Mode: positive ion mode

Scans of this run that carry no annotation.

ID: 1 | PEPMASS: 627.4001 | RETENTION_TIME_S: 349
peak_mz              relative abundance %
=========================================
133.087              22
167.106              20
199.141              16
219.099              16
245.217              17
281.235              21
307.264              68
466.300              16
607.888              25
609.387              18
624.031              100
624.380              24
624.836              16
625.043              28
625.304              24
625.348              50
625.383              37
625.871              17

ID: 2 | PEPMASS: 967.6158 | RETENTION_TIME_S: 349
peak_mz              relative abundance %
=========================================
169.054              4
177.108              5
249.052              4
339.149              5
373.278              5
542.158              4
609.675              5
869.572              10
870.582              5
927.626              5
961.238              4
963.522              4
963.583              14
963.888              4
964.554              5
965.502              4
965.603              14
967.622              100

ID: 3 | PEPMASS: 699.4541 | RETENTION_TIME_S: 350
peak_mz              relative abundance %
=========================================
184.079              23
191.115              24
199.131              20
215.136              20
275.180              19
321.241              22
323.257              23
360.203              20
453.242              20
512.325              22
532.293              32
605.428              100
606.415              30
696.441              21
696.895              38
697.022              24
697.410              81
697.895              21

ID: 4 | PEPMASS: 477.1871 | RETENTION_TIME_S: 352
peak_mz              relative abundance %
=========================================
95.089               18
159.118              15
199.014              15
339.291              18
344.164              14
361.263              15
393.118              17
395.138              14
411.137              20
413.126              13
431.153              35
439.339              14
454.172              100
455.175              19
472.180              55
474.282              19
475.238              21
475.269              17

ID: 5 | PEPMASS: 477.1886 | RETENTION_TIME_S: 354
peak_mz              relative abundance %
=========================================
393.123              13
407.117              10
411.128              37
412.125              12
413.142              13
431.152              16
436.164              14
436.214              11
443.344              12
449.166              33
450.168              14
454.171              100
455.181              17
457.330              13
472.180              60
475.237              19
475.287              13
475.338              17

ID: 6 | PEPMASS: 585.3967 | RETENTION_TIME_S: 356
peak_mz              relative abundance %
=========================================
81.070               1
107.082              1
109.100              1
133.090              2
177.116              1
199.133              2
215.122              1
239.148              1
307.262              5
308.266              1
323.256              3
534.331              1
569.328              1
582.355              14
582.850              8
583.210              2
583.357              11
585.398              100

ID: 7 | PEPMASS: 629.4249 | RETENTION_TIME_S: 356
peak_mz              relative abundance %
=========================================
147.119              3
177.110              3
215.127              6
227.131              3
293.205              2
307.268              4
309.283              3
323.258              5
324.268              4
439.320              2
511.320              4
611.422              4
626.380              22
626.869              17
627.382              8
627.405              8
627.868              3
629.424              100

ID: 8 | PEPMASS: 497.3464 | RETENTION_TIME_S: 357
peak_mz              relative abundance %
=========================================
89.058               3
96.091               2
119.083              3
153.125              2
184.074              14
185.121              3
219.132              2
259.001              3
307.265              5
371.289              3
384.214              4
395.199              2
397.163              3
494.317              7
494.795              3
495.322              8
495.791              2
497.345              100

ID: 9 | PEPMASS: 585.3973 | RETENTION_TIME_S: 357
peak_mz              relative abundance %
=========================================
89.056               3
177.114              4
227.060              3
278.225              2
323.263              2
347.132              3
368.214              3
406.260              2
534.344              4
534.847              3
551.364              3
564.929              3
582.367              27
582.848              11
583.283              4
583.335              10
583.373              17
585.396              100

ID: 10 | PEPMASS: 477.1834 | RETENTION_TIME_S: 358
peak_mz              relative abundance %
=========================================
127.112              12
145.100              15
184.074              13
327.028              12
393.119              14
395.131              16
411.133              12
412.149              13
413.140              21
431.154              52
432.154              15
436.157              16
449.168              60
450.163              12
454.171              100
455.186              20
472.182              90
475.275              12

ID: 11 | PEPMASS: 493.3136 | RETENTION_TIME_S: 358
peak_mz              relative abundance %
=========================================
124.999              10
133.090              18
135.080              13
138.058              7
160.054              8
166.094              7
184.074              74
265.161              14
285.192              8
294.148              7
307.262              8
323.255              11
323.277              7
417.195              7
474.801              8
491.292              23
491.333              14
493.308              100

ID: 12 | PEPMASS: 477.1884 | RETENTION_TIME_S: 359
peak_mz              relative abundance %
=========================================
249.152              14
372.220              14
395.117              16
411.127              28
413.148              22
431.155              75
432.159              14
436.162              15
439.357              17
447.168              18
449.168              31
450.164              17
454.169              100
455.175              25
459.354              18
472.180              69
473.177              17
474.174              17

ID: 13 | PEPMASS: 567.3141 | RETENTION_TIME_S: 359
peak_mz              relative abundance %
=========================================
91.053               9
133.086              12
167.103              8
211.093              7
261.145              9
307.266              10
323.260              11
343.253              8
379.196              8
393.251              9
423.192              12
474.808              10
547.414              8
564.315              18
565.323              25
565.358              18
565.811              11
567.318              100

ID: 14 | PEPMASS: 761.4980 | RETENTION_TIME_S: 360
peak_mz              relative abundance %
=========================================
99.040               5
113.061              4
171.103              4
184.076              4
271.246              4
275.148              4
276.173              4
337.235              4
705.458              4
749.006              4
757.465              4
757.536              4
757.940              6
758.471              7
758.538              4
759.387              6
759.455              14
761.508              100

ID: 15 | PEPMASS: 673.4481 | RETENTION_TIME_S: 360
peak_mz              relative abundance %
=========================================
89.060               5
133.083              3
199.131              3
210.119              2
219.138              2
231.140              2
235.156              3
303.164              3
307.262              7
333.130              2
385.189              3
467.315              3
485.322              2
491.290              2
670.386              4
670.423              6
671.420              12
673.450              100

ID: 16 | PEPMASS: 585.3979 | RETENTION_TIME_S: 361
peak_mz              relative abundance %
=========================================
125.059              1
135.114              1
139.080              1
199.097              1
221.136              1
243.119              1
263.235              1
288.152              1
307.262              7
309.277              1
399.231              1
412.753              1
582.318              1
582.364              2
582.860              2
583.304              1
583.375              5
585.397              100

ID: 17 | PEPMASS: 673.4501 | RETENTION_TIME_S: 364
peak_mz              relative abundance %
=========================================
121.103              2
145.099              2
173.134              2
185.061              2
215.128              2
241.218              2
254.143              2
274.147              2
307.261              2
309.266              2
311.229              2
653.416              2
670.436              6
670.503              2
670.898              2
671.403              5
671.871              2
673.448              100

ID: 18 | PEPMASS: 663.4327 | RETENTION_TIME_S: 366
peak_mz              relative abundance %
=========================================
89.057               4
133.084              3
133.105              3
165.092              4
184.076              3
189.111              3
221.144              4
223.132              16
243.124              3
365.227              3
475.340              5
645.437              3
646.424              3
660.400              6
661.400              18
661.439              13
661.897              15
663.429              100

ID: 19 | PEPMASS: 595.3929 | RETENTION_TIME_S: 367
peak_mz              relative abundance %
=========================================
89.056               51
133.087              47
155.100              59
166.101              38
177.111              44
227.198              85
267.176              56
277.170              42
299.203              41
577.393              75
578.388              47
589.850              39
592.354              100
592.882              60
593.282              40
593.334              94
593.409              47
593.877              49

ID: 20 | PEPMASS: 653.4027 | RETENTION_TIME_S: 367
peak_mz              relative abundance %
=========================================
89.059               5
95.089               5
179.139              5
184.077              6
199.136              6
205.120              6
215.127              9
249.047              4
649.428              5
649.903              6
650.369              5
650.401              5
650.437              5
650.476              5
650.900              8
651.408              12
651.464              7
653.398              100

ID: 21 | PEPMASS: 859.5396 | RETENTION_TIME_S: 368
peak_mz              relative abundance %
=========================================
133.083              2
184.072              3
215.127              2
247.204              2
490.258              2
595.314              2
675.384              2
773.426              3
774.436              2
843.481              2
846.517              2
855.488              2
855.542              4
856.515              5
856.603              7
857.519              5
857.585              3
859.538              100

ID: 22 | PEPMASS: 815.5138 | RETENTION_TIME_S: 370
peak_mz              relative abundance %
=========================================
133.085              1
184.074              4
260.118              1
347.171              1
371.187              1
375.190              1
729.408              6
730.403              2
731.409              1
811.484              1
811.563              4
811.982              1
812.516              1
812.561              2
813.505              1
813.557              1
813.680              1
815.514              100

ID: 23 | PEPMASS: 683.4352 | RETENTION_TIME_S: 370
peak_mz              relative abundance %
=========================================
133.089              1
177.111              1
184.072              1
199.095              1
215.136              2
227.127              1
243.123              1
269.151              1
271.155              1
331.172              1
419.226              2
435.218              1
597.317              2
598.335              1
680.478              1
681.419              3
681.492              1
683.434              100

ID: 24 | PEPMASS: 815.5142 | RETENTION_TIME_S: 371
peak_mz              relative abundance %
=========================================
89.059               1
133.087              1
177.116              1
184.074              3
199.095              1
227.125              1
263.130              1
287.146              1
375.211              1
391.199              1
463.252              1
729.405              4
730.404              1
811.491              1
811.566              4
812.558              2
813.492              1
815.514              100

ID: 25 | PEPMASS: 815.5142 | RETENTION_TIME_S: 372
peak_mz              relative abundance %
=========================================
89.059               2
184.079              2
199.095              1
227.123              1
263.129              1
285.109              1
319.221              1
435.216              1
523.279              1
567.307              1
729.407              2
811.558              4
812.474              2
812.565              1
813.478              1
813.507              1
813.688              1
815.515              100

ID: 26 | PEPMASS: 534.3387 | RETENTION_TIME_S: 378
peak_mz              relative abundance %
=========================================
85.100               5
89.059               10
133.085              13
155.099              5
177.112              8
188.101              7
199.129              7
232.131              4
254.144              4
439.253              6
523.344              5
523.845              6
531.385              77
531.827              8
531.865              10
532.321              4
532.388              39
534.338              100

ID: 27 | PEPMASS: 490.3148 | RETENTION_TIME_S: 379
peak_mz              relative abundance %
=========================================
85.099               5
89.059               19
133.085              16
144.077              4
155.097              4
166.090              6
177.113              11
188.101              5
199.123              4
221.139              6
395.226              5
479.322              5
487.303              14
487.359              75
487.806              14
488.298              4
488.365              31
490.310              100

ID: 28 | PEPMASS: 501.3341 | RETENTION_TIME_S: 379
peak_mz              relative abundance %
=========================================
89.059               47
102.066              21
133.085              53
160.043              26
166.089              38
177.113              45
188.101              20
221.136              22
232.131              25
333.186              24
359.208              30
476.276              26
485.343              52
498.323              100
498.827              23
499.306              26
499.354              28
501.335              73

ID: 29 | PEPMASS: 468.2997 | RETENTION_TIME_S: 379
peak_mz              relative abundance %
=========================================
89.058               15
99.117               4
102.065              3
124.081              3
133.085              14
177.110              10
188.103              4
199.127              4
210.115              5
221.138              6
232.129              4
283.178              11
373.214              8
465.287              11
465.379              3
465.793              15
466.299              6
468.298              100

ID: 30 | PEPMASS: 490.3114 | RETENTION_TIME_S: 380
peak_mz              relative abundance %
=========================================
89.056               15
133.082              8
155.102              4
169.193              3
177.109              4
188.103              6
210.122              4
232.130              4
276.154              4
395.219              3
479.328              5
479.823              3
487.302              13
487.360              100
487.808              6
488.305              7
488.365              46
490.311              70

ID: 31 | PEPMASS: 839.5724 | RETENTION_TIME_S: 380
peak_mz              relative abundance %
=========================================
89.058               1
133.089              1
261.038              1
797.507              1
835.486              1
835.533              1
835.618              4
836.526              1
836.621              1
837.559              4
837.970              1
839.573              100

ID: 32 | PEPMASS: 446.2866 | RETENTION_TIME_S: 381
peak_mz              relative abundance %
=========================================
85.098               3
89.058               15
133.085              11
155.101              5
166.092              4
177.113              7
221.141              6
228.188              3
232.123              3
411.358              4
427.355              10
435.799              8
443.275              9
443.334              42
443.778              8
444.284              6
444.339              40
446.285              100

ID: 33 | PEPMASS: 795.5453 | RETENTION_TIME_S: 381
peak_mz              relative abundance %
=========================================
89.058               1
307.265              1
791.590              3
792.599              2
793.443              1
793.536              2
793.603              1
795.545              100

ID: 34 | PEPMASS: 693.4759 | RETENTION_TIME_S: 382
peak_mz              relative abundance %
=========================================
690.529              1
693.477              100

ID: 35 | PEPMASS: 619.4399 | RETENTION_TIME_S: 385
peak_mz              relative abundance %
=========================================
227.925              1
228.910              1
245.937              2
248.917              1
269.938              1
274.932              2
287.947              1
331.952              2
351.963              2
393.970              2
413.976              1
455.985              1
457.983              1
475.992              2
477.988              3
540.005              7
558.012              2
619.439              100

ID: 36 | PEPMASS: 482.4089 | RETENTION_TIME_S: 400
peak_mz              relative abundance %
=========================================
85.099               5
89.058               38
113.132              3
133.085              34
177.114              22
195.124              4
221.139              7
239.150              6
271.258              3
283.176              66
284.175              6
421.351              4
465.379              100
466.383              24
479.805              5
480.302              4
482.404              39

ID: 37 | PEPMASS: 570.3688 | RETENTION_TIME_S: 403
peak_mz              relative abundance %
=========================================
85.100               5
89.058               34
113.129              3
133.085              27
177.112              17
199.130              4
221.141              7
271.262              4
315.292              3
327.191              3
371.230              16
553.435              28
554.437              8
567.359              9
567.857              7
568.353              4
568.381              4
570.366              100

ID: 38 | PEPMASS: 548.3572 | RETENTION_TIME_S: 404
peak_mz              relative abundance %
=========================================
85.101               2
89.059               10
133.084              17
177.113              6
271.265              2
545.401              80
545.849              8
546.405              32
548.353              100

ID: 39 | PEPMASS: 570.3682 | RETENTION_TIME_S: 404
peak_mz              relative abundance %
=========================================
85.099               5
89.058               21
99.113               3
113.131              3
133.085              27
177.112              11
183.209              3
188.107              3
221.137              7
315.282              3
371.228              10
525.297              3
553.432              26
554.428              7
567.360              10
567.855              3
568.394              8
570.365              100

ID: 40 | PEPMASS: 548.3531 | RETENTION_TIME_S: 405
peak_mz              relative abundance %
=========================================
85.097               5
89.058               16
133.086              17
177.112              6
210.118              3
221.139              3
537.358              5
537.870              2
545.401              81
545.867              5
546.404              27
548.353              100

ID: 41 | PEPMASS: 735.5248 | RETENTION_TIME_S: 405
peak_mz              relative abundance %
=========================================
89.057               2
133.090              2
177.103              1
184.073              1
270.315              1
283.262              1
397.256              1
577.324              1
696.417              2
715.427              1
731.464              4
731.968              13
732.421              2
732.472              7
732.566              1
732.976              3
733.457              4
735.522              100

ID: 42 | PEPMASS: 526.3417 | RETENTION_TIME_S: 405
peak_mz              relative abundance %
=========================================
85.099               4
89.058               25
99.115               4
133.086              27
177.112              17
183.213              4
221.139              7
265.167              4
283.174              7
327.201              13
509.405              42
510.405              10
511.406              4
523.331              13
523.831              5
523.865              7
524.362              5
526.341              100

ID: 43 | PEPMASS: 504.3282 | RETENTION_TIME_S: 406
peak_mz              relative abundance %
=========================================
85.099               6
87.043               2
89.058               21
99.116               5
117.089              4
133.086              13
177.113              4
178.116              3
188.099              4
221.139              3
459.299              2
481.258              4
493.341              5
501.375              79
501.821              8
502.381              39
502.819              4
504.328              100

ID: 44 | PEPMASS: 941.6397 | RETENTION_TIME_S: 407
peak_mz              relative abundance %
=========================================
177.115              1
199.090              1
215.126              1
271.266              1
307.268              1
321.243              1
325.263              1
922.612              1
937.571              1
937.687              3
938.619              1
938.693              2
939.524              1
939.628              2
939.699              1
940.081              1
941.640              100

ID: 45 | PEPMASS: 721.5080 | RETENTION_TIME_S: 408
peak_mz              relative abundance %
=========================================
85.099               1
133.083              1
184.074              2
205.013              1
242.042              1
273.173              1
307.267              1
397.341              1
571.324              1
686.898              1
703.906              1
713.908              1
717.938              1
718.432              1
719.484              2
719.565              1
719.930              1
721.507              100

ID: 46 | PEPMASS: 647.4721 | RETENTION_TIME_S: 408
peak_mz              relative abundance %
=========================================
89.057               5
133.085              3
177.112              1
221.134              1
232.137              1
257.241              1
315.287              1
585.830              1
622.365              1
631.439              1
643.407              4
643.915              18
644.360              1
644.415              11
644.914              6
645.402              2
645.450              4
647.469              100

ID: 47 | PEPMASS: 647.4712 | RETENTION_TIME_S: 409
peak_mz              relative abundance %
=========================================
85.099               1
89.057               2
113.133              1
133.085              2
145.104              1
177.110              1
184.073              1
254.144              1
283.260              1
583.338              1
643.407              3
643.913              20
644.413              14
644.923              1
645.341              1
645.420              3
645.913              1
647.470              100

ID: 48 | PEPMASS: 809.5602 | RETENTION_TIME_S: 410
peak_mz              relative abundance %
=========================================
89.056               1
177.113              1
184.073              3
215.127              1
805.519              2
805.614              2
805.999              1
806.617              1
807.507              1
807.544              1
809.560              100

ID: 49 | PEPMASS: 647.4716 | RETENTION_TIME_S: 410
peak_mz              relative abundance %
=========================================
85.101               1
89.058               3
133.083              1
160.045              1
177.112              1
205.020              1
221.139              1
283.263              2
309.285              1
610.451              1
643.404              1
643.912              14
644.413              9
644.527              1
644.921              2
645.395              1
645.453              3
647.470              100

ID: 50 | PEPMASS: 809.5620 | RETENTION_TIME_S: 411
peak_mz              relative abundance %
=========================================
184.072              1
805.606              3
806.610              2
807.454              1
807.549              1
809.561              100

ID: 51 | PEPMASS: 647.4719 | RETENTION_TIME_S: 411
peak_mz              relative abundance %
=========================================
89.059               2
133.085              2
177.114              2
183.213              1
189.116              1
205.017              1
283.265              3
323.206              1
337.095              1
618.393              1
643.419              1
643.918              15
644.415              8
644.914              3
645.385              1
645.447              2
645.931              1
647.470              100

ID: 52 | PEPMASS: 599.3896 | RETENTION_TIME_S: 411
peak_mz              relative abundance %
=========================================
85.095               3
89.057               10
97.100               2
99.121               3
133.086              12
177.111              7
199.123              2
221.135              3
309.278              2
377.211              2
581.458              2
582.471              2
588.395              3
588.890              2
596.380              7
596.899              12
597.409              10
599.387              100

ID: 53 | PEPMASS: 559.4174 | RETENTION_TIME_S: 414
peak_mz              relative abundance %
=========================================
89.057               2
113.134              2
133.085              2
160.046              1
177.110              1
205.013              2
263.057              1
283.264              6
293.070              1
534.813              1
543.326              1
555.354              1
555.861              5
556.361              12
556.869              3
557.367              3
557.395              3
559.417              100

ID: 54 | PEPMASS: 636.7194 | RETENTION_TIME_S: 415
peak_mz              relative abundance %
=========================================
283.263              14
633.454              100
634.458              53
636.717              13

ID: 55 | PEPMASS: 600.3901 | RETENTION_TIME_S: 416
peak_mz              relative abundance %
=========================================
89.058               33
133.085              35
146.095              4
155.101              6
177.112              31
221.139              12
232.131              5
243.152              7
265.166              7
283.264              100
284.266              26
309.278              10
597.371              7
597.403              8
597.870              7
598.379              6
598.487              18
600.389              23

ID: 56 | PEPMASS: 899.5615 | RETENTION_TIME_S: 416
peak_mz              relative abundance %
=========================================
283.263              19
284.265              4
897.079              12
897.611              100
899.555              54

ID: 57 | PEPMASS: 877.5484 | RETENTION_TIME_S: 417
peak_mz              relative abundance %
=========================================
89.058               5
133.084              4
146.098              1
177.111              4
221.140              2
283.263              30
284.267              10
333.197              1
353.224              2
746.937              1
841.496              2
842.507              2
866.563              2
867.055              2
874.540              4
875.062              21
875.570              24
877.545              100

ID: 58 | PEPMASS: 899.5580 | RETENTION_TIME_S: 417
peak_mz              relative abundance %
=========================================
283.262              12
897.073              6
897.615              100
899.557              30

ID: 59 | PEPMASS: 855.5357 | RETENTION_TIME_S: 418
peak_mz              relative abundance %
=========================================
283.264              10
853.048              9
853.586              100
855.532              37

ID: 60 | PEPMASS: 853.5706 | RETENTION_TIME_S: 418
peak_mz              relative abundance %
=========================================
89.057               9
133.086              17
144.079              4
166.088              4
177.111              7
221.139              6
283.264              100
284.264              21
823.015              4
844.536              10
845.042              6
849.487              6
849.632              18
850.486              4
850.573              9
850.642              7
851.079              9
851.558              17
